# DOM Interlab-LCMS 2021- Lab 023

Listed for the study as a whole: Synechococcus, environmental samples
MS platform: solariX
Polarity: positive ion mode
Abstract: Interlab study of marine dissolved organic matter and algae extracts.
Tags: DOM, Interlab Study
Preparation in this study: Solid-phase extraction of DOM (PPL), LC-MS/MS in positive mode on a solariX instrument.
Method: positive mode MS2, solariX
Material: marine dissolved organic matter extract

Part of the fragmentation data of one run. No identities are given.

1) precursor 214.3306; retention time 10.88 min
strong (50-100%) | 153.0919; 181.0870
medium (10-50%) | 149.1334; 159.1178; 163.0763; 165.0919; 177.1284; 182.0904; 201.1133
weak (0-10%) | 154.0953; 155.1075; 183.1026; 195.1391; 197.1184

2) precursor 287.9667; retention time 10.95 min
strong (50-100%) | 268.2650
medium (10-50%) | 241.1448; 269.2684; 286.2758
weak (0-10%) | 176.9695; 195.1026; 209.1548; 223.1343; 227.1291; 230.2493; 237.1138; 241.1086; 250.1136; 286.2544

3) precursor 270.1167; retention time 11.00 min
strong (50-100%) | 195.1027; 237.1135
medium (10-50%) | 167.1076; 171.1026; 177.0920; 191.1078; 193.1234; 196.1060; 205.0871; 209.1185; 219.1028; 238.1169
weak (0-10%) | 179.0713; 268.2652

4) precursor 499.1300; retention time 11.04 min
strong (50-100%) | 213.1134; 465.2146; 481.2096; 483.3555; 497.1607
medium (10-50%) | 437.1832; 449.1831; 451.1624; 451.1988; 463.1989; 465.1783; 467.1937; 483.1888; 483.2252

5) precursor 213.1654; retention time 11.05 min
strong (50-100%) | 153.0919
medium (10-50%) | 163.0763; 181.0870; 199.0976
weak (0-10%) | 154.0953; 182.0903

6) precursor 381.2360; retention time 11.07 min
strong (50-100%) | 153.0919
medium (10-50%) | 181.0870; 331.1559; 333.1352; 345.1715; 347.1509; 347.1873; 349.1666; 351.1458; 363.1822; 365.1615
weak (0-10%) | 333.1717; 363.1460; 365.1979

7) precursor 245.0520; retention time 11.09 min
strong (50-100%) | 153.0919; 181.0870
medium (10-50%) | 199.0976
weak (0-10%) | 154.0953; 161.0970; 163.0763; 179.1077; 182.0903; 185.1083; 185.1183; 213.1035; 213.1133

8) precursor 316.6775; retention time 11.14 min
strong (50-100%) | 251.1292
medium (10-50%) | 158.1616; 240.2336; 241.2370; 252.1326; 256.2650; 283.1556
weak (0-10%) | 209.1184; 219.1029; 233.1186; 237.1135; 269.1399

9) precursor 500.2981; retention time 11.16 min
strong (50-100%) | 240.2337; 316.3228; 483.3554
medium (10-50%) | 175.1339; 233.1761; 241.2370; 261.1112; 316.2864; 484.3588
weak (0-10%) | 291.2183; 465.2144; 467.1937; 481.2095; 483.2249

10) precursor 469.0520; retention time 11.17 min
strong (50-100%) | 316.3229
medium (10-50%) | 419.1723; 421.1879; 435.1673; 435.2037; 451.1988; 453.1779; 453.2145
weak (0-10%) | 421.1515; 423.1673; 433.1877; 433.2245; 437.1831; 451.2352

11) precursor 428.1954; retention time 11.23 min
strong (50-100%) | 426.2055
medium (10-50%) | 214.1111; 363.1823; 377.1615; 377.1981; 379.1774; 381.1565; 391.1775; 393.1931; 395.1722; 409.1880; 411.1670; 411.2037; 413.1829

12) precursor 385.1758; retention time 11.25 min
strong (50-100%) | 268.2650
medium (10-50%) | 269.2684; 335.1509; 337.1301; 337.1664; 367.1773; 369.1566
weak (0-10%) | 321.1716; 339.1457; 349.1666; 351.1458; 351.1823; 353.1615; 369.1929

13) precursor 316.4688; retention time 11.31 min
strong (50-100%) | 233.1186
medium (10-50%) | 158.1616; 211.1342; 215.1080; 217.1236; 223.1342; 231.1393; 249.1501; 251.1293; 259.1556; 265.1449; 267.1606; 269.1399; 281.1764

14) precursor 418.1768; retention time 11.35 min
strong (50-100%) | 369.1565; 388.2538; 401.1982; 403.1772
medium (10-50%) | 270.3174; 339.1459; 367.1407; 367.1770; 381.1568; 381.1930; 383.1723; 385.1668; 399.1671; 403.2137

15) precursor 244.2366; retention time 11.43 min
strong (50-100%) | 212.1657; 215.1290
medium (10-50%) | 151.1126; 166.1600; 179.1077; 194.1551; 197.1183
weak (0-10%) | 159.1177; 161.0971; 193.1235; 200.0778; 211.1341; 213.1691; 229.1448

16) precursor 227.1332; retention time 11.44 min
strong (50-100%) | 215.1290
medium (10-50%) | 151.1126; 161.0970; 169.1233; 179.1077; 197.1184
weak (0-10%) | 169.0869; 225.1498

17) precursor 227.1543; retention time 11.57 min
strong (50-100%) | 167.1077
medium (10-50%) | 149.0970; 195.1027
weak (0-10%) | 168.1110; 177.0921; 213.1134

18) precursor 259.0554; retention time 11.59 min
strong (50-100%) | 167.1076; 195.1027
medium (10-50%) | 149.0970; 177.0920; 213.1134
weak (0-10%) | 168.1110; 193.1234; 196.1061; 227.1291

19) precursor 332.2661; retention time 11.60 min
strong (50-100%) | 167.1076; 265.1449
medium (10-50%) | 233.1186; 266.1483; 297.1713
weak (0-10%) | 149.0970; 195.1027; 251.1292; 263.1657; 271.1457; 283.1556; 299.1406; 303.1721; 317.1764

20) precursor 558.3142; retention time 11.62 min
strong (50-100%) | 167.1077; 541.3976
medium (10-50%) | 175.1339; 233.1761; 265.1451; 291.2183; 542.4009
weak (0-10%) | 309.2288; 349.2603; 363.2316; 511.2195; 539.2517; 541.2311; 543.4033

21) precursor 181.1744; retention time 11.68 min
strong (50-100%) | 163.1127
medium (10-50%) | 149.1744; 164.1161
weak (0-10%) | 176.9695

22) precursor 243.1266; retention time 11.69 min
strong (50-100%) | 193.1234
medium (10-50%) | 163.1127; 165.1283; 175.1128; 194.1268; 211.1341; 225.1498; 229.1447
weak (0-10%) | 181.1234; 209.1184

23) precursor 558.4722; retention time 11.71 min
strong (50-100%) | 193.1234
medium (10-50%) | 175.1128; 225.1498; 541.3976; 556.3946
weak (0-10%) | 175.1339; 233.1762; 291.2183; 363.2315; 507.2246; 509.2405; 521.2407; 541.2302; 542.4007

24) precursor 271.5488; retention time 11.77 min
strong (50-100%) | 175.1492; 207.1391; 249.2075
medium (10-50%) | 161.1334; 163.1127; 167.0864; 176.1525; 181.1234; 189.1285; 193.1598; 209.1184; 225.1498; 235.1706; 239.1656

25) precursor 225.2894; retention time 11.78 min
strong (50-100%) | 149.0970; 153.0919; 161.1334; 175.1128; 193.1235; 197.1547
medium (10-50%) | 165.0919; 165.1283; 167.1077; 171.1178; 175.1492; 179.1441; 189.1285; 207.1392

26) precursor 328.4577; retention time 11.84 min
strong (50-100%) | 158.1185; 176.1292; 310.2395
medium (10-50%) | 311.2429
weak (0-10%) | 159.1219; 164.1253; 177.1325; 235.1706; 241.1449; 263.1657; 281.1764

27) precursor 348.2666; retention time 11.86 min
strong (50-100%) | 328.2502
medium (10-50%) | 176.1291; 265.1449; 310.2395

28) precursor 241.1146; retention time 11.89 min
strong (50-100%) | 193.1234; 229.1447
medium (10-50%) | 165.1283; 173.1335; 175.1128; 211.1341; 225.1498
weak (0-10%) | 151.1126; 157.1021; 163.1127; 163.1491; 181.1234; 207.1392; 239.1656

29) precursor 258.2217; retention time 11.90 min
strong (50-100%) | 226.1815
medium (10-50%) | 180.1757; 208.1708; 227.1848; 229.1448
weak (0-10%) | 163.1491; 173.1335; 181.1597; 193.1234; 207.1391; 211.1341

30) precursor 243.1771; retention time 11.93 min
strong (50-100%) | 229.1448
medium (10-50%) | 165.1284; 175.1128; 193.1235; 211.1341; 230.1481
weak (0-10%) | 157.1021; 166.1317

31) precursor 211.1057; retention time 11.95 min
strong (50-100%) | 157.1021; 165.1283; 175.1128
medium (10-50%) | 148.1211; 149.0970; 151.1126; 176.9695; 179.1077; 183.1389; 201.1497

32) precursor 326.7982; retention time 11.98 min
strong (50-100%) | 247.1343; 279.1607
medium (10-50%) | 174.9932; 325.1639
weak (0-10%) | 163.1902; 197.0819; 237.1499; 249.1499; 261.1502; 265.1450; 277.1815; 281.1763; 293.1401; 309.1714

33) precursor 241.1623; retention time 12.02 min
strong (50-100%) | 163.1127; 181.1234; 191.1078
medium (10-50%) | 153.1283; 164.1161; 173.0971; 182.1267; 183.1391; 192.1111; 209.1185; 227.1291
weak (0-10%) | 151.1126; 165.1284; 211.1341

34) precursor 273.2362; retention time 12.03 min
strong (50-100%) | 181.1234; 191.1078; 209.1184; 227.1291
medium (10-50%) | 163.1127; 173.0971; 192.1111; 210.1218; 228.1325
weak (0-10%) | 153.1283; 164.1161; 182.1267; 239.1656; 241.1448

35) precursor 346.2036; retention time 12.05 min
strong (50-100%) | 191.1078; 227.1291
medium (10-50%) | 209.1185; 210.1218; 277.1814
weak (0-10%) | 181.1233; 183.1391; 228.1324; 241.1448; 279.1607; 295.1920; 297.1714; 331.1923

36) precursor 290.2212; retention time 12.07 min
strong (50-100%) | 191.1078; 209.1184; 227.1291; 241.1448
medium (10-50%) | 210.1218; 228.1324; 239.1655
weak (0-10%) | 177.1285; 178.1318; 181.1234; 210.1582; 242.1481; 288.2701; 288.2914

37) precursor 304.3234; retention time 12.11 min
strong (50-100%) | 209.1548; 255.1606
medium (10-50%) | 177.1284; 179.1441; 210.1582; 223.1342; 237.1499; 287.1870
weak (0-10%) | 159.1178; 178.1318; 205.1235; 224.1375; 238.1533; 256.1639

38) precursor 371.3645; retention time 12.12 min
strong (50-100%) | 268.2650
medium (10-50%) | 255.1606; 269.2684
weak (0-10%) | 177.1284; 179.1441

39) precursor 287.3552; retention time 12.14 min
strong (50-100%) | 177.1284; 209.1548; 223.1342; 239.1656
medium (10-50%) | 159.1178; 178.1318; 179.1441; 189.1649; 205.1235; 210.1581; 211.1705; 237.1499; 268.2651; 269.2684

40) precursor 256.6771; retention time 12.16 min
strong (50-100%) | 207.1391
medium (10-50%) | 161.1334; 179.1441; 189.1285; 208.1425; 219.1756; 225.1498; 243.1605
weak (0-10%) | 159.1177; 177.1284; 191.1805; 197.1548; 237.1863; 239.1656

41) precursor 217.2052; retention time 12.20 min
strong (50-100%) | 153.0919; 203.1290
medium (10-50%) | 157.1232; 185.1183
weak (0-10%) | 154.0953; 167.1077; 186.1217; 204.1324

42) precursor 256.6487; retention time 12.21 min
strong (50-100%) | 179.1441; 207.1392
medium (10-50%) | 161.1334; 177.1284; 189.1285; 205.1235; 208.1425; 223.1342; 225.1498; 239.1655
weak (0-10%) | 153.1283; 197.1547; 217.1447; 241.1448

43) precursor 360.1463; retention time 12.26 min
strong (50-100%) | 279.1606
medium (10-50%) | 277.2178; 280.1640; 293.1764; 298.3485; 309.2442; 311.1870
weak (0-10%) | 269.1763; 291.1972; 293.2129; 309.1714; 329.1765; 343.1924; 345.1714

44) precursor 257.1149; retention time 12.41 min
strong (50-100%) | 167.1440; 195.1391
medium (10-50%) | 149.1333; 159.1178; 161.1334; 169.1022; 177.1284; 179.1441; 187.1128; 205.1235; 207.1391; 223.1341; 241.1448; 243.1605

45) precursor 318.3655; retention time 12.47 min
strong (50-100%) | 223.1705
medium (10-50%) | 173.1335; 191.1442; 193.1598; 224.1739; 237.1499; 251.1656; 269.1763
weak (0-10%) | 175.1492; 219.1392; 225.1862; 255.1606; 270.1797; 301.2027

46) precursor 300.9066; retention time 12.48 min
strong (50-100%) | 173.1335; 191.1441; 223.1705; 237.1499
medium (10-50%) | 175.1491; 192.1475; 193.1598; 219.1392; 224.1739; 249.1500; 253.1813; 269.1763; 298.3486; 299.3519

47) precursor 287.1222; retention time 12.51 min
strong (50-100%) | 285.2052
medium (10-50%) | 221.1549; 253.1813
weak (0-10%) | 225.1862; 239.1656; 257.1762

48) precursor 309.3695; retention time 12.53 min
strong (50-100%) | 285.2053; 307.1896
medium (10-50%) | 195.1238; 219.1392; 221.1549; 253.1813
weak (0-10%) | 159.1177; 176.9694; 177.1131; 191.1441; 275.1658; 277.1813; 279.1607; 286.2087

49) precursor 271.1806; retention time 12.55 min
strong (50-100%) | 221.1549
medium (10-50%) | 175.1492; 193.1598; 203.1442; 222.1583; 239.1656
weak (0-10%) | 185.1336; 253.1813; 257.1762

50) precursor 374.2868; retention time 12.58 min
strong (50-100%) | 221.1549; 293.1764
medium (10-50%) | 294.1798; 307.1921; 325.2028
weak (0-10%) | 222.1583; 241.1449; 257.1761; 265.1813; 275.1657; 305.2129; 357.2077; 357.2290; 359.1873

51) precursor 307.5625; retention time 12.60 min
strong (50-100%) | 176.9695; 221.1550; 222.1583; 259.1710; 275.1657; 277.1815; 289.1814; 291.1971

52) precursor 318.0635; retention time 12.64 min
strong (50-100%) | 255.1606; 269.1763
medium (10-50%) | 237.1499; 256.1639
weak (0-10%) | 203.1806; 219.1392; 238.1532; 241.1813; 249.1863; 267.1970; 270.1797; 286.2030; 297.2077

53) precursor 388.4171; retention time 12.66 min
strong (50-100%) | 255.1606; 321.2078
medium (10-50%) | 237.1499; 256.1640; 261.1864; 289.1815; 307.1922; 322.2112; 339.2185; 353.2342
weak (0-10%) | 269.1763; 303.1972; 341.1978; 373.2030

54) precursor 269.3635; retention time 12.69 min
strong (50-100%) | 195.1391
medium (10-50%) | 193.1598; 196.1424
weak (0-10%) | 149.1333; 167.1440; 175.1492; 191.1441; 219.1393; 221.1549; 237.1499; 239.1656; 253.1813

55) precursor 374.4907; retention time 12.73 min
strong (50-100%) | 275.1658; 307.1922
medium (10-50%) | 187.1340; 227.1655; 255.1242; 277.2178; 308.1956; 309.2442; 325.2028; 339.2186; 341.2343; 363.2172
weak (0-10%) | 223.0978; 253.1814

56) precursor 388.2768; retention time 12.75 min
strong (50-100%) | 307.1921; 321.2078
medium (10-50%) | 289.1815; 308.1955; 322.2112; 337.2029; 339.2185; 353.2343; 357.2293; 371.2452; 375.1800
weak (0-10%) | 223.0978; 341.2342; 379.2134

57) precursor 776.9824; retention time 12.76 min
strong (50-100%) | 371.1033; 445.1225; 503.1102; 741.1993
medium (10-50%) | 297.0841; 299.0634; 372.1024; 389.1140; 429.0911; 504.1096; 505.1064; 519.1417; 742.1996; 743.1968

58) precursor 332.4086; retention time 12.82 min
strong (50-100%) | 237.1863
medium (10-50%) | 187.1492; 205.1599; 207.1756; 238.1897; 251.1657; 283.1920
weak (0-10%) | 189.1649; 206.1633; 239.2020; 265.1814; 284.1954; 315.2185; 325.2030

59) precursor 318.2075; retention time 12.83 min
strong (50-100%) | 255.1605
medium (10-50%) | 237.1499; 238.1897; 256.1639; 269.1763
weak (0-10%) | 187.1492; 188.1525; 238.1532; 239.2020; 267.1970; 270.1797

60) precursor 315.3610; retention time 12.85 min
strong (50-100%) | 187.1492; 205.1599; 237.1863; 251.1656; 255.1605; 269.1763
medium (10-50%) | 188.1526; 189.1649; 206.1633; 207.1756; 233.1550; 237.1499; 238.1897; 267.1970
